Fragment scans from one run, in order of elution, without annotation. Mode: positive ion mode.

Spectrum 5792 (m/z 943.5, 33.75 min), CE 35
Mass int
305.0 10.5
384.3 6.9
389.3 6.2
405.5 9.7
419.4 4.5
423.2 6.3
423.8 9.9
440.5 9.2
441.4 7.2
581.5 11.3
599.3 51.7
605.0 30.6
612.4 4.6
617.0 37.5
711.6 4.0
712.4 7.5
762.7 5.3
781.2 4.7
797.1 100.0
797.7 4.3
812.4 5.1
856.9 6.4
882.4 4.3
899.2 19.3
908.4 4.9
924.7 8.4
925.5 6.8
926.3 4.2

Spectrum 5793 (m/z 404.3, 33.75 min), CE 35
Mass int
323.4 4.3
341.3 100.0
358.6 5.4
359.3 16.9

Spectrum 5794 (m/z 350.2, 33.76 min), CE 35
Mass int
111.1 43.9
113.1 9.4
115.1 4.3
123.1 7.9
137.1 9.5
141.3 4.5
158.9 4.8
179.0 4.5
186.8 8.1
219.1 11.3
220.2 13.8
264.9 7.5
276.1 49.9
281.9 4.7
283.1 10.8
286.3 4.2
287.0 20.0
303.1 4.8
304.5 7.1
305.2 16.5
306.6 4.9
321.8 4.1
332.1 100.0
333.3 6.9
335.1 11.7

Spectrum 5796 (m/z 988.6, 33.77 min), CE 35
Mass int
441.4 4.3
599.3 7.0
605.3 4.2
617.1 14.3
635.0 6.5
762.9 4.4
780.9 8.6
797.2 13.7
943.0 100.0

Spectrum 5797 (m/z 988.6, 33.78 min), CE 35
Mass int
350.5 5.0
471.5 4.6
503.5 26.5
504.4 37.5
505.5 13.1
509.3 4.6
529.1 6.8
578.7 5.0
582.1 7.9
595.3 5.2
600.4 16.8
601.4 15.9
602.3 7.6
617.3 25.0
618.5 31.7
619.5 13.8
661.2 5.2
662.6 8.9
679.4 12.6
680.6 22.8
681.6 7.3
740.5 19.9
779.4 7.7
780.5 16.7
781.7 7.1
832.9 17.9
841.7 4.2
842.7 16.1
857.5 4.1
925.4 6.1
926.6 100.0
927.6 26.7
928.5 6.3
945.2 7.4
970.4 16.8
972.2 9.9

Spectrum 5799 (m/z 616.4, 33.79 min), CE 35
Mass int
231.1 61.9
249.0 100.0
294.9 6.5
322.8 5.4
324.9 35.0
336.9 7.9
354.8 9.5
392.6 12.1
393.2 5.3
512.2 11.7
570.5 13.2

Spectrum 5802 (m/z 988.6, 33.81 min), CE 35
Mass int
599.4 4.6
617.2 11.6
781.2 5.4
797.2 9.7
942.5 20.7
943.2 100.0

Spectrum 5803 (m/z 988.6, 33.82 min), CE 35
Mass int
353.6 6.1
501.4 5.9
502.2 4.5
503.6 32.3
504.6 30.9
505.5 11.1
513.6 5.7
599.4 8.1
600.5 19.4
617.5 16.7
618.5 91.2
619.6 10.3
661.6 8.1
662.5 8.7
663.5 4.7
679.5 15.8
680.6 38.5
681.4 8.2
698.7 4.4
741.5 5.0
762.8 10.0
763.7 4.0
779.8 5.7
780.5 25.9
781.5 8.2
832.7 5.9
833.6 7.0
842.6 26.3
843.6 6.9
926.5 100.0
927.6 48.3
936.4 7.6
957.7 5.3
969.7 6.0
970.7 21.0
971.6 14.2

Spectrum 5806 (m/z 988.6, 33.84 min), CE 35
Mass int
304.0 29.6
451.2 4.8
505.4 38.8
511.5 20.6
579.5 13.4
582.5 10.9
599.7 5.4
600.3 28.6
602.1 40.3
617.1 11.1
619.1 100.0
620.8 28.3
663.8 26.3
666.5 11.4
682.5 17.6
696.5 7.3
706.6 12.8
741.7 4.0
763.6 13.3
781.6 40.4
782.7 24.3
835.0 14.4
843.8 33.9
844.5 20.5
875.9 4.6
898.0 15.1
905.6 51.4
907.6 5.3
926.5 20.3
928.3 65.6
958.5 16.0
972.6 26.0

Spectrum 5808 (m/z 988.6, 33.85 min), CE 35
Mass int
617.3 6.3
797.3 7.4
943.1 100.0

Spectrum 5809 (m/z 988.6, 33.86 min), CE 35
Mass int
449.3 6.5
503.4 14.4
504.5 34.4
505.6 15.1
564.4 4.2
578.5 4.1
582.6 8.3
599.4 8.0
600.4 13.2
617.5 42.7
618.5 67.4
619.4 16.5
662.4 26.9
663.6 4.0
679.5 13.4
680.4 38.1
681.5 16.9
698.4 4.7
762.5 7.4
779.9 6.1
780.5 22.0
842.5 17.8
843.4 7.2
874.2 4.7
891.5 4.2
926.6 100.0
927.7 31.7
942.9 5.2
970.6 22.6
971.6 8.8

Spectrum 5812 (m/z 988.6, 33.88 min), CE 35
Mass int
303.3 20.3
323.1 11.5
340.1 4.3
392.3 5.0
505.4 14.6
506.6 5.3
524.6 10.5
549.8 12.2
567.3 10.3
582.1 7.3
583.6 5.9
608.1 12.5
619.5 30.8
620.1 4.3
620.7 7.1
680.7 7.3
685.7 8.5
699.0 16.8
700.1 12.3
701.3 19.6
741.6 6.0
781.5 53.4
782.7 17.5
817.4 21.5
829.2 11.6
844.6 6.5
864.5 4.5
876.5 10.7
891.9 20.7
926.8 35.9
928.4 100.0
945.9 20.8
971.7 8.0
972.6 17.8

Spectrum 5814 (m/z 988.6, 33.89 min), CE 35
Mass int
617.2 6.0
797.2 6.0
942.4 10.0
943.1 100.0

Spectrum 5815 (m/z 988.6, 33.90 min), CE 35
Mass int
330.9 6.1
472.5 5.3
501.6 5.2
502.4 7.7
503.6 38.7
504.6 29.8
505.5 24.4
564.4 5.4
577.5 13.1
578.5 12.3
583.4 6.9
599.5 20.4
600.5 25.1
601.4 5.2
617.4 30.6
618.5 66.2
619.5 37.1
661.7 11.2
662.6 23.7
663.6 7.2
679.4 10.3
680.6 54.3
681.6 20.0
699.1 14.0
740.4 7.2
780.4 45.2
781.5 22.6
832.6 27.6
842.6 30.4
843.5 17.4
891.9 10.3
926.6 100.0
927.6 72.2
928.5 5.9
945.9 5.3
971.3 8.0

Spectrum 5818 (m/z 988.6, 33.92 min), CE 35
Mass int
359.0 10.0
411.5 20.9
451.3 9.4
468.2 20.6
471.8 48.7
503.5 25.2
504.5 20.1
514.2 37.6
522.7 31.4
532.3 18.2
541.6 13.2
597.5 13.0
617.7 37.1
618.4 29.9
619.8 38.4
664.7 10.8
679.4 43.2
680.3 11.1
681.7 86.1
691.5 16.1
700.1 43.1
780.4 13.2
826.1 21.5
833.5 13.2
834.8 12.1
844.4 26.8
871.3 9.3
892.9 24.8
905.6 28.9
906.4 11.3
928.7 44.6
940.2 20.5
946.4 35.0
958.9 100.0
971.6 83.5
973.3 38.2

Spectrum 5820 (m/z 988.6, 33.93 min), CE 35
Mass int
797.3 7.9
925.4 4.5
942.4 11.3
943.1 100.0

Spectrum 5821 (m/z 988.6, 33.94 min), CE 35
Mass int
353.1 13.2
374.1 7.2
501.5 5.6
503.5 29.1
504.6 26.0
505.7 6.9
530.5 19.0
600.6 14.7
601.7 18.3
617.7 28.9
618.5 31.3
619.5 24.3
661.7 12.8
662.7 18.5
672.9 10.7
679.7 5.6
680.6 37.4
681.7 30.6
741.5 8.0
763.5 13.4
780.3 27.0
780.9 10.4
781.6 15.5
826.6 13.2
832.8 7.1
842.3 14.1
843.5 12.4
885.3 11.7
925.8 28.6
926.6 100.0
927.5 78.2
958.0 7.2
959.6 5.6
970.6 30.1
971.6 32.6
972.5 8.1

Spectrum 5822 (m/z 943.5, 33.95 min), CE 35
Mass int
405.4 7.0
423.3 23.3
441.3 32.0
458.7 6.9
581.4 15.1
599.2 86.3
605.0 13.5
616.9 55.4
634.9 6.4
797.3 100.0

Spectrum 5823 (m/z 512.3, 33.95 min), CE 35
Mass int
183.0 13.1
199.1 16.9
214.0 8.8
219.0 13.8
220.9 18.4
229.9 23.2
231.0 53.5
236.9 20.9
247.8 70.6
249.0 100.0
266.9 5.5
292.2 15.7
293.1 28.2
300.0 70.2
309.5 13.8
310.1 46.2
310.9 28.7
317.3 24.8
318.0 82.5
336.1 6.8
380.3 5.1
381.1 9.6
423.7 5.2
424.3 36.0
449.2 4.2

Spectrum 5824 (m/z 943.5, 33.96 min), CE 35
Mass int
312.4 4.8
379.2 9.4
405.6 10.4
407.4 11.9
423.5 48.0
424.2 8.1
493.4 9.9
503.4 23.9
581.1 20.4
599.3 58.5
600.4 56.6
616.9 47.7
619.7 28.9
635.1 48.1
635.8 7.5
636.9 21.0
679.5 9.8
689.1 26.2
691.9 20.3
726.6 10.9
728.3 17.8
734.6 12.9
746.2 11.6
765.6 37.1
770.4 6.5
797.6 100.0
798.4 17.1
822.6 11.1
830.5 8.2
854.3 13.2
881.6 7.2
894.5 6.5
898.2 29.5
901.9 15.5
912.2 13.6
926.3 58.1

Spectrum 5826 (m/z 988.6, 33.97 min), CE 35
Mass int
617.4 4.5
797.2 7.3
942.4 10.1
943.1 100.0

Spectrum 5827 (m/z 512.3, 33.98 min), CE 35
Mass int
183.1 11.2
199.0 21.9
214.1 10.4
219.1 12.3
221.0 14.9
229.4 4.1
230.0 27.1
231.1 46.4
236.9 13.5
247.3 16.9
248.0 84.3
249.0 100.0
267.2 6.0
292.1 22.8
293.1 26.4
299.3 8.3
300.1 58.7
310.0 74.9
311.0 21.7
317.2 21.4
317.9 77.9
328.3 4.4
336.2 4.6
368.4 6.2
380.5 9.6
381.2 9.5
424.1 36.3
449.2 5.6
467.0 4.0

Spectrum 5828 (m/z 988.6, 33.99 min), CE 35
Mass int
326.8 13.5
353.2 15.7
502.1 15.1
503.7 51.7
504.5 19.1
505.5 19.5
529.7 16.4
541.5 26.4
578.6 18.5
581.4 25.3
600.9 16.5
611.6 19.2
617.7 24.3
618.6 100.0
619.6 74.5
621.3 35.3
645.9 17.7
657.3 13.7
679.7 33.3
680.6 20.3
697.4 19.3
711.0 18.3
762.7 13.7
779.6 19.5
781.7 16.8
787.7 11.4
833.5 15.3
843.0 34.1
844.4 23.2
851.4 12.5
857.4 12.5
925.5 12.9
927.7 34.4
931.0 12.8
945.6 13.5
971.0 28.6

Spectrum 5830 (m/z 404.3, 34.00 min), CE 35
Mass int
323.3 4.7
341.3 100.0
358.5 5.7
359.2 18.0

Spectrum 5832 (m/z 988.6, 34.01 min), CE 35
Mass int
617.0 8.5
797.2 7.2
943.1 100.0

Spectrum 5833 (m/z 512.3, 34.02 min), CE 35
Mass int
183.0 12.1
199.2 25.6
214.1 8.2
219.0 14.3
221.2 7.1
229.9 35.5
231.0 41.2
236.9 14.6
247.8 100.0
249.0 96.1
267.1 5.7
292.1 19.5
293.0 30.5
299.3 7.8
300.1 53.5
301.2 4.4
309.3 23.2
310.1 91.3
310.9 22.5
316.9 6.7
317.9 79.6
334.8 4.8
335.5 6.8
357.3 4.7
367.7 4.5
379.0 6.9
380.2 6.8
381.0 12.3
424.1 47.1
431.2 5.3
438.2 4.4
466.1 6.1
467.3 8.4
479.4 4.2
493.4 5.7
494.4 5.7

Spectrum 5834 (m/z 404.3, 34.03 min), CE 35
Mass int
323.2 4.8
341.2 100.0
359.1 22.1

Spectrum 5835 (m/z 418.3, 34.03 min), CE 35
Mass int
337.2 48.1
355.2 100.0
373.1 5.3

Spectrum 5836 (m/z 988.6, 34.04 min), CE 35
Mass int
354.1 11.4
417.2 64.0
439.1 4.5
450.0 9.4
485.4 46.4
503.6 15.9
504.8 33.4
533.1 7.9
577.8 77.9
581.2 9.3
618.6 33.8
681.6 26.5
685.0 17.5
688.1 42.0
699.0 10.7
813.7 18.3
818.0 19.9
839.9 17.8
854.7 58.4
875.6 26.6
900.6 39.1
904.1 100.0
904.7 16.6
912.2 24.4
927.8 82.8
953.7 27.5
957.3 36.3
972.5 55.2

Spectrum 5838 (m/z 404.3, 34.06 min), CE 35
Mass int
341.3 100.0
342.4 9.6
358.3 8.1
359.2 27.1

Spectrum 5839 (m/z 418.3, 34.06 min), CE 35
Mass int
337.2 48.0
355.2 100.0
373.3 4.7

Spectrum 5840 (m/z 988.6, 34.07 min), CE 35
Mass int
303.3 13.3
392.2 7.2
439.0 17.4
441.3 7.9
450.2 20.0
474.3 14.7
479.2 7.1
504.4 4.7
545.8 13.4
574.4 11.4
577.5 28.0
588.7 4.3
604.8 11.1
617.3 5.6
618.5 76.5
638.4 10.2
662.3 25.1
663.1 13.1
680.5 23.0
694.1 19.7
739.4 13.4
740.7 50.2
765.6 28.0
826.3 15.2
833.5 22.3
842.5 19.9
903.3 43.7
919.4 22.8
926.6 100.0
927.3 8.5
941.8 8.2
970.4 70.3

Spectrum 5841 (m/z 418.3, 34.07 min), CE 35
Mass int
338.4 8.3
339.3 20.1
356.3 16.2
357.3 100.0
375.2 5.8

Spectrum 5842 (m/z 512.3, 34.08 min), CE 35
Mass int
183.1 7.6
199.1 14.3
219.0 13.2
221.2 11.4
230.1 21.5
231.1 48.2
236.9 12.8
247.9 57.7
249.0 97.1
271.3 6.9
292.2 21.4
293.0 13.9
294.3 9.1
299.8 34.2
310.0 94.8
311.1 9.7
317.8 100.0
336.2 10.6
341.2 11.8
376.2 13.2
380.1 25.3
381.0 39.2
382.2 14.7
387.3 9.1
392.9 10.1
423.5 17.8
424.3 26.6
427.1 7.4
430.4 9.2
431.5 14.4
443.9 6.6
449.1 18.9
466.3 27.4
467.0 17.6
493.6 41.3
494.4 11.7

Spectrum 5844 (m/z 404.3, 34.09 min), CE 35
Mass int
340.7 16.7
341.3 100.0
342.3 4.4
357.1 4.6
358.1 8.1
359.2 34.4

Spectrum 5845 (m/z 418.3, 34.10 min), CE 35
Mass int
337.2 51.9
355.2 100.0
373.1 5.8

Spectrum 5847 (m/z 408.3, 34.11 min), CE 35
Mass int
121.1 8.2
123.0 35.2
137.1 5.5
139.1 4.3
141.2 6.4
157.0 16.4
171.2 5.5
179.3 8.8
181.2 9.7
215.0 13.4
219.2 6.8
237.3 6.8
278.2 37.7
295.1 8.1
322.9 5.9
326.3 8.1
327.3 10.7
329.2 6.8
333.9 9.4
337.4 5.5
343.7 23.8
344.7 100.0
345.4 36.9
348.6 4.0
349.9 4.3
360.7 5.4
362.1 24.6
363.2 44.4
372.5 5.4
376.1 5.2
389.8 18.4
390.5 68.2
391.3 12.6

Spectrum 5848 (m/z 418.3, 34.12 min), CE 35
Mass int
338.4 6.2
339.3 20.0
356.3 19.2
357.3 100.0
375.2 5.2

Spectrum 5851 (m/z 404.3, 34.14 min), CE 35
Mass int
341.3 100.0
358.6 5.4
359.2 17.6

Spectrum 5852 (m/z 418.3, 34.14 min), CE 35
Mass int
337.3 50.2
355.2 100.0
373.3 5.3

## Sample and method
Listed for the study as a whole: Medicago truncatula, blank sample
Acquired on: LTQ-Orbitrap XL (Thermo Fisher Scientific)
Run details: treatment: Unlabeled; cultivar: Jemalong A17; tissue: shoot; organism: Medicago truncatula
Project: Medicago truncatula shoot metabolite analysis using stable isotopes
